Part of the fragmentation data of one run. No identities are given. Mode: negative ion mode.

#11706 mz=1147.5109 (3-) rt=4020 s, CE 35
496.252:29%
587.333:27%
654.610:82%
811.691:27%
941.313:50%
1117.697:100%
1957.642:34%
1981.411:30%
1985.037:22%

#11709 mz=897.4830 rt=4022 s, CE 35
421.171:6%
457.447:40%
499.516:6%
525.484:100%
553.519:11%
597.386:36%
615.583:97%
633.624:9%
703.449:21%
747.571:17%
765.572:68%
835.644:16%
878.878:11%
879.582:68%

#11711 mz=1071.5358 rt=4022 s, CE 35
543.679:9%
571.640:11%
580.421:41%
713.506:43%
725.244:10%
863.072:23%
881.768:21%
895.290:51%
933.613:41%
967.606:55%
983.280:21%
1011.235:41%
1027.377:45%
1053.333:100%

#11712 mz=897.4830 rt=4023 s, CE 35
437.504:31%
457.504:43%
525.427:100%
526.421:31%
597.437:32%
598.369:9%
615.390:97%
616.468:43%
703.420:24%
704.616:12%
765.519:56%
766.586:18%
879.502:82%
880.593:20%

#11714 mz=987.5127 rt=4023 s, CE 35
542.192:19%
557.444:22%
588.686:20%
690.241:31%
888.576:19%
900.692:30%
944.129:25%
945.005:42%
947.822:22%
957.253:40%
966.101:32%
970.296:100%
970.911:34%
971.606:36%

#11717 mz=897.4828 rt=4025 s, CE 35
437.473:34%
457.500:33%
525.514:84%
597.368:21%
615.472:100%
703.528:24%
747.382:18%
765.427:90%
835.552:10%
852.654:12%
853.525:8%
874.716:7%
878.897:10%
879.586:66%

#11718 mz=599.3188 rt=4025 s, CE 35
223.064:3%
240.989:30%
283.288:100%
315.138:30%
419.310:38%
437.439:2%
480.404:1%
555.444:2%
568.452:2%
580.437:1%
581.408:1%

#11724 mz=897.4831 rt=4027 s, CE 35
421.151:8%
437.511:17%
457.435:22%
525.537:67%
597.463:34%
615.549:100%
703.420:13%
765.369:36%
765.983:8%
835.457:13%
852.283:11%
853.473:8%
878.355:14%
879.471:98%

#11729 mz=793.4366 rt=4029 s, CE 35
337.299:8%
437.351:59%
455.418:7%
465.492:92%
467.501:11%
505.581:13%
523.405:18%
546.484:9%
551.533:45%
595.306:15%
613.531:100%
631.695:20%
742.558:6%
749.555:6%

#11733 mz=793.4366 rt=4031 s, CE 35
437.492:54%
455.377:7%
465.511:92%
467.428:6%
479.471:6%
480.721:6%
505.358:14%
523.493:13%
546.461:6%
551.452:45%
595.477:11%
613.397:100%
631.488:9%
775.491:6%

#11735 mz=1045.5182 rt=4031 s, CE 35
480.420:15%
553.064:16%
784.480:51%
788.680:22%
797.782:20%
821.812:21%
859.652:25%
890.401:15%
924.786:19%
992.729:23%
1000.652:15%
1001.680:100%
1015.988:18%
1027.644:35%

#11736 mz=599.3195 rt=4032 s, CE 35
222.979:1%
241.080:29%
283.291:100%
315.084:33%
419.380:35%
554.306:1%
555.395:2%
568.419:1%
569.521:1%
580.473:3%
581.506:2%

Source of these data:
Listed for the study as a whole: food metagenome, blank sample
MS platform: LTQ-FT (Thermo Fisher Scientific)
Sample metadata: organism: food metagenome; food: Natto
Dataset: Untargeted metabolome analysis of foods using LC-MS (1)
